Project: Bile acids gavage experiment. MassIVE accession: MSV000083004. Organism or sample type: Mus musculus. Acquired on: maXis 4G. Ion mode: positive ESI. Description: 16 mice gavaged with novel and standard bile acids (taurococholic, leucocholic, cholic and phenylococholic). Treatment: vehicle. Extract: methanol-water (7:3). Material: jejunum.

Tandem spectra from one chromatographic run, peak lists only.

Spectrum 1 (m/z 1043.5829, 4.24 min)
m/e = 480.274; 481.281; 498.288; 514.282; 516.296; 517.294; 538.283; 1031.594; 1032.592; 1033.591
Rel. Int. = 10000; 3618; 3042; 2964; 4353; 1235; 2327; 6313; 4819; 2520

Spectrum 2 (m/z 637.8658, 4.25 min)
m/e = 199.181; 227.173; 228.173; 229.153; 314.169; 326.243; 327.247; 397.318; 413.236; 425.311
Rel. Int. = 4282; 10000; 1176; 1814; 3181; 3979; 959; 754; 1697; 1432

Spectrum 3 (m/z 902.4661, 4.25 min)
m/e = 357.211; 358.211; 470.296; 480.269; 481.276; 498.293; 516.290; 902.466
Rel. Int. = 10000; 2620; 1188; 1074; 494; 648; 744; 469

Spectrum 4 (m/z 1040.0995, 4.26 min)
m/e = 480.278; 481.279; 498.287; 514.283; 516.296; 1029.576; 1030.583; 1031.590; 1032.592; 1033.595
Rel. Int. = 9517; 2737; 2727; 8101; 6001; 4265; 2612; 10000; 4915; 2238

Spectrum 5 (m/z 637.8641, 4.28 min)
m/e = 86.098; 199.142; 199.178; 227.173; 228.176; 229.151; 314.169; 326.239; 413.236; 425.308
Rel. Int. = 1224; 1422; 4116; 10000; 2642; 2764; 3789; 5977; 3049; 1782

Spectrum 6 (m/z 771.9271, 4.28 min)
m/e = 462.264; 478.260; 480.276; 481.280; 496.271; 497.273; 498.286; 514.282; 515.285; 516.295
Rel. Int. = 1941; 1387; 10000; 2837; 3662; 938; 2734; 3472; 1073; 1461

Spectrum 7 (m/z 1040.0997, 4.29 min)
m/e = 480.276; 481.278; 496.274; 498.286; 514.280; 516.294; 1029.575; 1030.579; 1031.588; 1032.596
Rel. Int. = 8413; 2825; 2671; 3984; 10000; 4890; 4500; 2615; 9136; 5112

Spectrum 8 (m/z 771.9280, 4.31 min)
m/e = 462.264; 478.259; 480.275; 481.279; 496.270; 497.275; 498.286; 514.280; 515.286; 516.294
Rel. Int. = 1680; 1501; 10000; 2825; 4548; 1218; 2585; 4312; 1194; 1290

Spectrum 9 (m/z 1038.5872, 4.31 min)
m/e = 480.276; 481.279; 482.278; 496.274; 514.282; 516.296; 1029.576; 1030.584; 1031.593; 1032.595
Rel. Int. = 6982; 3376; 3379; 4282; 10000; 5552; 7510; 3425; 9658; 5562

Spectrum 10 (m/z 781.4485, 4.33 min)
m/e = 462.266; 478.261; 480.275; 481.279; 496.270; 498.283; 514.282; 515.281; 516.292; 536.267
Rel. Int. = 1821; 1390; 10000; 2583; 4836; 2610; 6357; 2505; 2207; 2452

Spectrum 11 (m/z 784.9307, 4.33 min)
m/e = 462.265; 480.276; 481.277; 496.268; 498.286; 514.280; 515.278; 516.293; 536.264; 538.277
Rel. Int. = 2047; 10000; 3625; 3293; 2712; 3584; 1438; 2449; 2852; 2649

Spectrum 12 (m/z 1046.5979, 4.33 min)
m/e = 480.278; 481.284; 496.270; 514.282; 516.294; 532.304; 1029.578; 1030.570; 1031.590; 1032.585
Rel. Int. = 7798; 3203; 3503; 10000; 4819; 3040; 5171; 4236; 6655; 2698

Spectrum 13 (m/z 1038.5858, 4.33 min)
m/e = 480.276; 481.280; 482.279; 496.275; 514.283; 516.294; 1029.576; 1030.582; 1031.592; 1032.594
Rel. Int. = 7866; 3975; 2991; 4004; 10000; 3516; 7192; 3811; 9170; 4521

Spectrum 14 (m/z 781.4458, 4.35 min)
m/e = 462.265; 480.275; 481.277; 496.271; 498.283; 514.283; 515.285; 516.294; 536.262; 538.277
Rel. Int. = 2214; 10000; 3467; 7109; 3674; 8965; 2524; 2915; 3105; 2379

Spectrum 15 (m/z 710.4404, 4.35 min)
m/e = 186.126; 212.101; 214.119; 215.123; 244.163; 299.208; 327.201; 328.205; 357.247; 480.274
Rel. Int. = 1232; 1405; 10000; 1000; 1819; 1686; 4199; 1503; 813; 1084

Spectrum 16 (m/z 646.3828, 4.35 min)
m/e = 86.097; 199.175; 215.137; 216.143; 227.176; 228.179; 286.172; 302.148; 340.257; 471.215
Rel. Int. = 936; 735; 10000; 1426; 2749; 768; 2068; 687; 1126; 542

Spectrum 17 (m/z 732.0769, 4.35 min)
m/e = 147.077; 227.102; 244.129; 245.130; 315.167; 328.168; 480.264; 496.271; 587.299; 633.303
Rel. Int. = 657; 775; 10000; 1400; 1461; 445; 1469; 912; 485; 442

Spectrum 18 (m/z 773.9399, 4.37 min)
m/e = 462.266; 478.259; 480.275; 481.279; 496.270; 497.275; 498.283; 514.281; 515.286; 516.293
Rel. Int. = 2299; 1978; 10000; 2949; 5757; 1758; 2656; 4211; 1135; 1273

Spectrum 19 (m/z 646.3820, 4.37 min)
m/e = 86.100; 150.057; 187.105; 215.138; 216.142; 227.176; 286.172; 302.151; 340.261; 480.279
Rel. Int. = 549; 422; 569; 10000; 961; 2262; 1390; 656; 542; 526

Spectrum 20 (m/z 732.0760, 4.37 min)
m/e = 126.024; 147.076; 161.129; 244.128; 315.159; 394.177; 462.265; 463.270; 480.276; 496.272
Rel. Int. = 1610; 1251; 1225; 10000; 1122; 879; 1744; 1168; 1610; 1752

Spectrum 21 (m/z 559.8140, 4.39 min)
m/e = 130.053; 147.076; 199.179; 227.173; 248.122; 284.135; 326.243; 425.308; 531.253; 532.257
Rel. Int. = 2915; 5288; 7271; 10000; 8188; 3528; 6001; 1958; 5615; 1781

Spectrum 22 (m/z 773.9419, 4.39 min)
m/e = 302.146; 462.264; 478.261; 480.276; 481.277; 496.271; 497.275; 498.284; 514.280; 515.283
Rel. Int. = 2463; 2646; 2139; 10000; 3337; 6772; 2004; 2563; 4346; 1547

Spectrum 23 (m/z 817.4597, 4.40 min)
m/e = 126.022; 460.249; 462.265; 478.260; 480.276; 481.277; 496.270; 514.278; 531.252; 588.377
Rel. Int. = 2673; 2026; 5400; 4456; 10000; 3093; 4785; 2891; 3530; 1691

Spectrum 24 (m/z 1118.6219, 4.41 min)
m/e = 480.280; 489.311; 496.269; 514.277; 531.254; 532.256; 588.378; 694.319; 695.317; 1118.625
Rel. Int. = 478; 490; 592; 484; 10000; 2900; 1050; 1774; 662; 4990

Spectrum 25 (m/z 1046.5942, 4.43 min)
m/e = 462.265; 478.259; 480.275; 496.272; 497.270; 498.287; 514.280; 515.278; 536.261; 538.272
Rel. Int. = 2361; 2849; 7969; 10000; 3931; 4014; 9570; 2480; 4331; 2698

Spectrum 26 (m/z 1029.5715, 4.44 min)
m/e = 462.265; 478.260; 480.276; 481.279; 496.271; 497.272; 498.283; 514.281; 515.285; 516.292
Rel. Int. = 1632; 2076; 6719; 1733; 10000; 2734; 1860; 5024; 1447; 1053

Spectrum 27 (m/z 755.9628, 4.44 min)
m/e = 102.056; 129.104; 215.105; 247.116; 260.196; 310.172; 328.182; 478.266; 480.275; 755.966
Rel. Int. = 991; 2356; 1000; 920; 1160; 1201; 1356; 1385; 1791; 10000

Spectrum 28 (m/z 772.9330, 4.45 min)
m/e = 126.021; 462.262; 478.264; 480.275; 481.281; 496.271; 497.279; 498.285; 514.280; 515.290
Rel. Int. = 1985; 3401; 3210; 10000; 3140; 6577; 1593; 3564; 4424; 1960

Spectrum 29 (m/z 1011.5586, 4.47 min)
m/e = 126.022; 462.266; 464.281; 478.259; 480.277; 481.277; 496.270; 497.276; 498.281; 514.281
Rel. Int. = 811; 829; 1177; 1153; 2252; 669; 10000; 2756; 1875; 1368

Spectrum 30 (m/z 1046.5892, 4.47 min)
m/e = 480.272; 496.272; 497.270; 498.279; 514.279; 518.247; 531.304; 533.322; 536.266; 1011.565
Rel. Int. = 1342; 10000; 2438; 1442; 3665; 1926; 3452; 1472; 1904; 1704

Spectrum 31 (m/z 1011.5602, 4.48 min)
m/e = 462.269; 464.280; 478.259; 479.266; 480.276; 481.281; 496.270; 497.273; 498.281; 514.279
Rel. Int. = 622; 1693; 1736; 780; 2407; 770; 10000; 3123; 1404; 1063

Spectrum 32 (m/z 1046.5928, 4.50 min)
m/e = 464.279; 478.262; 480.272; 496.271; 497.277; 498.270; 514.283; 518.262; 536.266; 538.281
Rel. Int. = 657; 1119; 1527; 10000; 2180; 1505; 1586; 1366; 1195; 1049

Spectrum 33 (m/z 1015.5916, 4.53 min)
m/e = 462.266; 463.269; 464.278; 478.257; 480.274; 481.281; 496.271; 498.285; 499.288; 516.298
Rel. Int. = 9863; 3142; 4597; 1616; 10000; 2522; 4395; 7876; 2240; 3967

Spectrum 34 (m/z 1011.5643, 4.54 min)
m/e = 462.265; 463.270; 464.279; 478.257; 480.275; 496.269; 498.287; 499.288; 514.284; 516.297
Rel. Int. = 10000; 1923; 2394; 1642; 7915; 3474; 7012; 1514; 1418; 4082

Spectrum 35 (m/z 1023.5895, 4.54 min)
m/e = 462.264; 464.277; 480.277; 496.267; 498.289; 499.287; 516.295; 517.299; 1015.592; 1016.583
Rel. Int. = 4150; 1593; 4016; 2817; 6323; 2456; 10000; 3479; 3726; 2456

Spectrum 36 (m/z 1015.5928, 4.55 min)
m/e = 462.265; 463.269; 464.277; 478.259; 480.276; 481.279; 498.286; 499.289; 516.297; 517.298
Rel. Int. = 10000; 2810; 1698; 840; 7188; 1935; 6733; 1718; 3140; 763

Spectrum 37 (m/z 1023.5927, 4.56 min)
m/e = 462.265; 480.275; 481.279; 496.268; 498.286; 499.291; 516.299; 517.297; 1015.599; 1016.596
Rel. Int. = 2493; 4233; 1429; 1694; 8398; 2030; 10000; 3015; 3066; 1884

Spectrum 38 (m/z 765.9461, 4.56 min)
m/e = 462.265; 463.267; 464.274; 480.274; 481.277; 482.282; 498.287; 499.290; 516.300; 517.301
Rel. Int. = 10000; 2842; 2133; 8022; 2323; 988; 7700; 2042; 3606; 1032

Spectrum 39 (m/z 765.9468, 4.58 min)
m/e = 337.251; 462.265; 463.269; 464.280; 480.276; 481.277; 498.286; 499.290; 516.297; 517.300
Rel. Int. = 1108; 10000; 3340; 1309; 7979; 2336; 7144; 1947; 4094; 1082

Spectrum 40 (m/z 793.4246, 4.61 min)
m/e = 462.264; 463.270; 480.276; 481.278; 498.283; 499.287; 516.298; 517.305; 533.320; 538.278
Rel. Int. = 10000; 2566; 6079; 2235; 6831; 2247; 4602; 2184; 2156; 5332

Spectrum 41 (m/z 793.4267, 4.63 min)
m/e = 462.265; 463.272; 480.274; 481.279; 498.294; 499.290; 516.296; 533.320; 538.279; 539.282
Rel. Int. = 10000; 3354; 7158; 1378; 5317; 3811; 3506; 2386; 8047; 1345

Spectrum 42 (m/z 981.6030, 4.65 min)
m/e = 337.252; 462.265; 463.267; 464.296; 480.275; 481.280; 498.290; 499.291; 516.297; 517.300
Rel. Int. = 1742; 10000; 3455; 1493; 6836; 1835; 5947; 1761; 3423; 1108

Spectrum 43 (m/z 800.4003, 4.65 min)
m/e = 337.251; 373.273; 462.267; 463.270; 480.281; 481.286; 498.291; 499.292; 516.301; 551.202
Rel. Int. = 1246; 1339; 10000; 3601; 4534; 1766; 6401; 2032; 3718; 1420

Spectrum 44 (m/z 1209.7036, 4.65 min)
m/e = 462.265; 480.276; 498.284; 499.298; 516.301; 533.323; 534.331; 1031.589; 1032.593; 1033.600
Rel. Int. = 2125; 2063; 2455; 2290; 4407; 2095; 2180; 10000; 7280; 3364

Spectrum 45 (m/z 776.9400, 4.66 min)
m/e = 337.250; 462.265; 463.268; 464.266; 480.275; 481.279; 498.286; 499.290; 516.297; 517.300
Rel. Int. = 1151; 10000; 3464; 1010; 7183; 2493; 7246; 2384; 4343; 1450

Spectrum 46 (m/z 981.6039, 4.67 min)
m/e = 337.251; 446.285; 462.265; 463.269; 464.302; 480.274; 481.277; 498.287; 499.289; 516.295
Rel. Int. = 822; 1598; 10000; 2502; 1671; 5059; 1687; 5049; 1109; 1438

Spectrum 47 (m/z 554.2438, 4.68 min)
m/e = 143.118; 145.102; 148.003; 184.070; 413.266; 520.259; 536.183; 536.230; 538.279; 554.244
Rel. Int. = 506; 461; 1180; 759; 657; 714; 887; 809; 450; 10000

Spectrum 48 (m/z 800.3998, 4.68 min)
m/e = 337.247; 462.265; 463.269; 480.278; 481.278; 498.285; 516.298; 517.302; 533.325; 538.277
Rel. Int. = 1714; 10000; 2345; 8022; 2494; 5591; 3606; 2695; 1714; 1411

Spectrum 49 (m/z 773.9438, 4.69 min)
m/e = 462.266; 463.269; 464.268; 480.277; 481.280; 498.288; 499.290; 500.290; 516.298; 517.300
Rel. Int. = 10000; 2700; 847; 7163; 2213; 7363; 2284; 758; 4070; 1273

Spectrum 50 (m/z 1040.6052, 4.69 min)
m/e = 462.264; 480.275; 498.286; 516.295; 517.298; 533.326; 538.282; 1031.592; 1032.597; 1033.597
Rel. Int. = 2125; 1780; 2922; 3149; 1198; 3066; 1517; 10000; 5249; 2130

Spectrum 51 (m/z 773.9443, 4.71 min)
m/e = 337.250; 462.265; 463.268; 464.264; 480.276; 481.279; 498.286; 499.289; 516.295; 517.299
Rel. Int. = 1208; 10000; 2783; 908; 7363; 1979; 6777; 1984; 3364; 1161

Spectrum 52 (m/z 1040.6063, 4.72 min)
m/e = 462.262; 480.278; 498.286; 516.296; 517.303; 533.323; 534.323; 1031.593; 1032.591; 1033.595
Rel. Int. = 2008; 1600; 3171; 4714; 1775; 3813; 1598; 10000; 5576; 3120

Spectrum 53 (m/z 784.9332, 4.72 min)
m/e = 462.265; 463.269; 480.281; 481.277; 498.286; 499.288; 516.297; 517.302; 538.279; 539.283
Rel. Int. = 7344; 1722; 4844; 1471; 4573; 1501; 2639; 1155; 10000; 3567

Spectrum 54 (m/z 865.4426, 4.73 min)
m/e = 280.163; 295.141; 337.248; 412.210; 436.213; 454.228; 462.265; 535.283; 536.291; 553.298
Rel. Int. = 1846; 1846; 2035; 1729; 10000; 2341; 3535; 9536; 3347; 1775

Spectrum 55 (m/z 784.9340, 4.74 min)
m/e = 337.249; 462.265; 463.263; 464.267; 480.276; 498.287; 499.293; 516.298; 538.278; 539.280
Rel. Int. = 1444; 6836; 1646; 1876; 5215; 3794; 1475; 2477; 10000; 2477

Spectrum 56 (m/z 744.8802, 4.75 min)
m/e = 130.049; 147.075; 185.163; 213.160; 243.133; 260.160; 342.177; 488.253; 489.257; 490.252
Rel. Int. = 919; 10000; 1122; 840; 704; 8286; 1219; 8071; 1962; 1707

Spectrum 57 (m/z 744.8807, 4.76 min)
m/e = 130.049; 147.077; 148.083; 185.165; 213.160; 260.159; 342.181; 462.267; 488.251; 489.254
Rel. Int. = 1504; 10000; 662; 1808; 1113; 5840; 1210; 1205; 6440; 1384

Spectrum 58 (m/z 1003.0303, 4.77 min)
m/e = 462.270; 463.267; 480.277; 481.278; 498.285; 499.292; 500.296; 516.298; 517.299; 518.301
Rel. Int. = 7690; 3689; 7012; 3228; 8140; 5669; 3555; 10000; 5996; 2168

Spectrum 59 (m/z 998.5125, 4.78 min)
m/e = 337.250; 462.264; 463.267; 464.272; 480.277; 481.276; 482.285; 498.287; 499.289; 516.298
Rel. Int. = 964; 10000; 3313; 1217; 6323; 1954; 670; 4041; 1011; 1840

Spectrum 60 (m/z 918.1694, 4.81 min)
m/e = 337.248; 462.262; 463.262; 480.273; 498.283; 516.296; 538.282; 746.746; 755.460; 918.183
Rel. Int. = 2341; 10000; 1992; 2822; 2372; 2167; 3040; 3276; 1827; 1664

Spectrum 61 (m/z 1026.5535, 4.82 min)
m/e = 462.264; 463.269; 480.277; 498.287; 499.289; 516.298; 517.297; 533.326; 538.278; 1013.575
Rel. Int. = 3616; 1313; 6616; 10000; 1648; 9160; 1373; 1075; 920; 966

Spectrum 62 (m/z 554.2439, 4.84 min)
m/e = 148.006; 201.119; 229.120; 229.154; 413.264; 484.248; 500.214; 536.220; 538.279; 554.242
Rel. Int. = 1829; 872; 1476; 2092; 1278; 1324; 1151; 1073; 1166; 10000

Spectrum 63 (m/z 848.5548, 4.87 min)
m/e = 148.005; 337.247; 462.263; 463.261; 464.274; 480.271; 498.274; 500.292; 516.296; 808.008
Rel. Int. = 901; 2095; 10000; 1732; 1599; 1871; 1586; 992; 956; 2081

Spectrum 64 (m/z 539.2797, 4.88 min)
m/e = 148.004; 337.245; 395.251; 413.266; 414.263; 484.249; 485.247; 502.259; 503.255; 520.270
Rel. Int. = 10000; 1140; 2891; 4414; 1127; 4563; 1881; 2390; 1052; 1412

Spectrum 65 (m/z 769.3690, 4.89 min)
m/e = 180.101; 303.168; 304.172; 305.182; 337.251; 462.266; 463.264; 468.250; 479.200; 480.277
Rel. Int. = 6772; 10000; 1389; 844; 912; 3423; 795; 833; 2676; 1332

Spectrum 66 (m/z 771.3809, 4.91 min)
m/e = 180.101; 303.168; 304.170; 337.256; 356.132; 462.265; 463.269; 464.275; 479.200; 480.271
Rel. Int. = 6577; 10000; 1492; 1077; 1238; 4165; 1393; 1025; 1548; 1210

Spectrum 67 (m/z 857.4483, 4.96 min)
m/e = 133.062; 204.098; 272.158; 333.138; 385.245; 412.287; 446.225; 516.287; 517.286; 518.280
Rel. Int. = 3848; 10000; 2942; 5830; 4771; 2026; 2693; 8418; 3071; 2471

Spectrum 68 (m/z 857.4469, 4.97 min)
m/e = 133.061; 204.097; 315.125; 333.139; 385.243; 446.223; 488.291; 516.284; 517.284; 799.415
Rel. Int. = 1497; 10000; 1859; 2944; 5259; 1675; 1656; 9482; 1963; 1484

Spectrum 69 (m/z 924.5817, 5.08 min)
m/e = 462.267; 463.266; 480.276; 481.267; 498.286; 499.293; 516.296; 520.270; 922.010; 923.010
Rel. Int. = 10000; 3733; 8584; 2578; 6772; 2430; 3140; 1516; 9673; 2230

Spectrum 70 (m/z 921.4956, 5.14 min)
m/e = 397.273; 406.886; 463.253; 480.286; 481.277; 498.287; 499.283; 516.297; 517.289; 518.285
Rel. Int. = 5615; 3269; 3149; 5303; 3447; 10000; 2883; 5674; 3774; 3135

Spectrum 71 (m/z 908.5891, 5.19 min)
m/e = 120.083; 462.263; 464.282; 465.288; 466.273; 480.276; 482.294; 483.301; 500.305
Rel. Int. = 605; 975; 10000; 2405; 405; 753; 2905; 671; 751

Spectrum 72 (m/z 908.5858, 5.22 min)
m/e = 129.102; 201.161; 263.141; 462.261; 464.283; 465.281; 466.289; 482.291; 483.295; 522.277
Rel. Int. = 1237; 831; 902; 915; 10000; 3022; 1038; 2166; 1533; 773

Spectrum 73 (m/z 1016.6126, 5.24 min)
m/e = 462.258; 464.280; 465.281; 480.277; 481.280; 482.292; 483.300; 498.287; 500.299; 522.285
Rel. Int. = 1672; 10000; 2830; 1478; 1153; 5273; 1438; 1600; 2832; 2433

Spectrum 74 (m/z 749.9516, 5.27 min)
m/e = 356.192; 464.280; 465.282; 466.285; 467.267; 480.281; 482.291; 483.302; 500.303; 501.311
Rel. Int. = 438; 10000; 3953; 1226; 445; 599; 3640; 950; 1896; 568

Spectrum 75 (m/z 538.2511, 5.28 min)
m/e = 147.116; 148.005; 166.053; 184.070; 413.264; 486.260; 502.223; 502.255; 520.247; 538.251
Rel. Int. = 1490; 4177; 1782; 2006; 1337; 2305; 1427; 1545; 1498; 10000

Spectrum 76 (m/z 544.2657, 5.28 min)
m/e = 107.091; 153.094; 213.139; 269.196; 281.227; 317.040; 373.197; 526.243; 542.253; 544.265
Rel. Int. = 599; 647; 656; 656; 1019; 591; 599; 607; 785; 10000

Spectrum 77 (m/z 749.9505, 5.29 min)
m/e = 339.271; 344.192; 464.280; 465.282; 466.265; 482.289; 483.303; 484.262; 500.307; 501.308
Rel. Int. = 401; 444; 10000; 3027; 877; 2869; 690; 518; 3491; 717

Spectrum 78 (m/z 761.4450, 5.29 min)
m/e = 464.281; 465.282; 482.287; 500.306; 501.292; 504.279; 522.282; 523.284; 583.253; 759.294
Rel. Int. = 10000; 3589; 2695; 3022; 1597; 2162; 8115; 3479; 4443; 1284

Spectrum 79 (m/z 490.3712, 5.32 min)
m/e = 85.029; 97.064; 123.119; 133.063; 144.102; 219.195; 237.220; 339.255; 340.257; 490.373
Rel. Int. = 2505; 555; 549; 718; 1390; 1166; 718; 1031; 858; 10000

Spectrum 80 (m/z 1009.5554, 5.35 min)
m/e = 464.282; 465.280; 482.290; 483.294; 500.304; 501.306; 522.289; 523.286; 999.606; 1000.600
Rel. Int. = 5835; 2996; 4548; 1851; 10000; 4009; 3228; 1554; 3406; 3135

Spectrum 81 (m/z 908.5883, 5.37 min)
m/e = 464.281; 465.283; 466.283; 482.292; 483.294; 500.302; 501.305; 502.304
Rel. Int. = 10000; 2805; 742; 3857; 982; 5205; 1390; 424

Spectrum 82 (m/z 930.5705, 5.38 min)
m/e = 355.261; 464.284; 465.282; 483.289; 500.300; 501.302; 504.273; 522.286; 523.287; 524.283
Rel. Int. = 422; 677; 674; 445; 596; 650; 1401; 10000; 3167; 795

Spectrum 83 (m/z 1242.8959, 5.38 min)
m/e = 373.272; 426.319; 427.323; 817.582; 818.585; 819.590; 834.609; 835.613; 836.617
Rel. Int. = 1113; 7188; 1891; 10000; 5454; 1302; 5664; 3020; 861

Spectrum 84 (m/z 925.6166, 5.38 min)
m/e = 462.265; 464.283; 465.283; 480.274; 482.290; 500.303; 501.308; 522.283; 922.018; 923.009
Rel. Int. = 1569; 7559; 2590; 1482; 4692; 10000; 2469; 4258; 4746; 2607

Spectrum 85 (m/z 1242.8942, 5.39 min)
m/e = 373.271; 426.319; 427.322; 799.571; 817.582; 818.585; 819.588; 834.608; 835.611; 836.615
Rel. Int. = 1172; 7568; 1924; 418; 10000; 5117; 1389; 4363; 2222; 593

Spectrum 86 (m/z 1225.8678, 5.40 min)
m/e = 355.261; 373.271; 374.275; 391.282; 799.570; 800.575; 817.582; 818.585; 819.588
Rel. Int. = 1299; 5088; 1292; 674; 1537; 799; 10000; 6191; 1660

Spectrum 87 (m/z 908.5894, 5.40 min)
m/e = 464.281; 465.284; 466.282; 482.291; 483.293; 500.302; 501.306
Rel. Int. = 10000; 2786; 817; 3459; 1129; 4238; 1298

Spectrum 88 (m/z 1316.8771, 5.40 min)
m/e = 464.283; 482.293; 483.295; 500.302; 501.306; 502.305; 908.592; 909.596; 910.595
Rel. Int. = 782; 1243; 546; 10000; 2859; 759; 3591; 2135; 826

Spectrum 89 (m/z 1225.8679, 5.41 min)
m/e = 355.261; 373.272; 374.276; 391.282; 799.571; 800.573; 817.582; 818.586; 819.588
Rel. Int. = 953; 3821; 943; 472; 1105; 503; 10000; 5225; 1339

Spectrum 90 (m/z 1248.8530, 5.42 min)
m/e = 426.318; 427.322; 431.275; 817.582; 818.585; 819.588; 835.610; 836.612; 839.566; 840.565
Rel. Int. = 7910; 6577; 3889; 2891; 7231; 5200; 3489; 2854; 10000; 5479

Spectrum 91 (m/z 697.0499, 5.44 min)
m/e = 86.097; 242.148; 243.132; 355.233; 484.272; 488.255; 489.258; 559.294; 560.297; 672.376
Rel. Int. = 1411; 4626; 2703; 1611; 1399; 10000; 2930; 6294; 1667; 3428

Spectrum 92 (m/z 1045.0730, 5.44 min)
m/e = 175.121; 246.154; 317.189; 431.233; 488.256; 489.262; 559.294; 672.379; 801.423; 1045.081
Rel. Int. = 2213; 2349; 3635; 2571; 10000; 2375; 3823; 1831; 2012; 1498

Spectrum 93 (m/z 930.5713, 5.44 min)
m/e = 397.268; 464.283; 465.287; 501.311; 504.276; 505.292; 508.362; 522.284; 523.287; 524.284
Rel. Int. = 673; 759; 916; 630; 1637; 703; 853; 10000; 2878; 941

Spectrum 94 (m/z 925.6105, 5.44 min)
m/e = 464.280; 465.280; 480.278; 482.292; 483.291; 500.303; 501.304; 522.284; 922.007; 923.014
Rel. Int. = 6538; 1964; 2004; 5039; 2500; 10000; 3176; 4211; 7710; 2421

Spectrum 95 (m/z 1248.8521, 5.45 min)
m/e = 426.319; 427.319; 431.236; 431.278; 488.250; 559.291; 818.579; 819.586; 839.555; 840.565
Rel. Int. = 10000; 6133; 3008; 4731; 6440; 3423; 5312; 4546; 5361; 3875

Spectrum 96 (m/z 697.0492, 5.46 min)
m/e = 242.149; 243.133; 355.232; 431.233; 484.274; 488.255; 489.257; 559.293; 560.292; 672.376
Rel. Int. = 3923; 2123; 1617; 1387; 1566; 10000; 2161; 7500; 1738; 3154

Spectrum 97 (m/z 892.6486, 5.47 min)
m/e = 355.257; 413.299; 414.308; 431.313; 432.317; 449.328; 464.281; 465.285; 484.363; 485.366
Rel. Int. = 1987; 4478; 1687; 8589; 2327; 1418; 4065; 1478; 10000; 4395

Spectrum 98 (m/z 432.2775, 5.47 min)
m/e = 85.029; 107.085; 131.082; 145.100; 161.133; 172.122; 215.177; 227.178; 413.298; 432.275
Rel. Int. = 2991; 3008; 2419; 1978; 3253; 1847; 1749; 2878; 2631; 10000

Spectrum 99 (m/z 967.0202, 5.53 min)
m/e = 243.108; 275.134; 314.147; 332.157; 355.232; 403.196; 484.275; 645.323; 647.346; 760.422
Rel. Int. = 3374; 2815; 3367; 10000; 2783; 5962; 3398; 3516; 2445; 2659

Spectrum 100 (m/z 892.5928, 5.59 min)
m/e = 147.883; 464.279; 465.286; 466.259; 482.289; 483.289; 486.271; 500.211; 500.303; 501.305
Rel. Int. = 584; 10000; 1746; 515; 2404; 665; 559; 584; 1149; 690
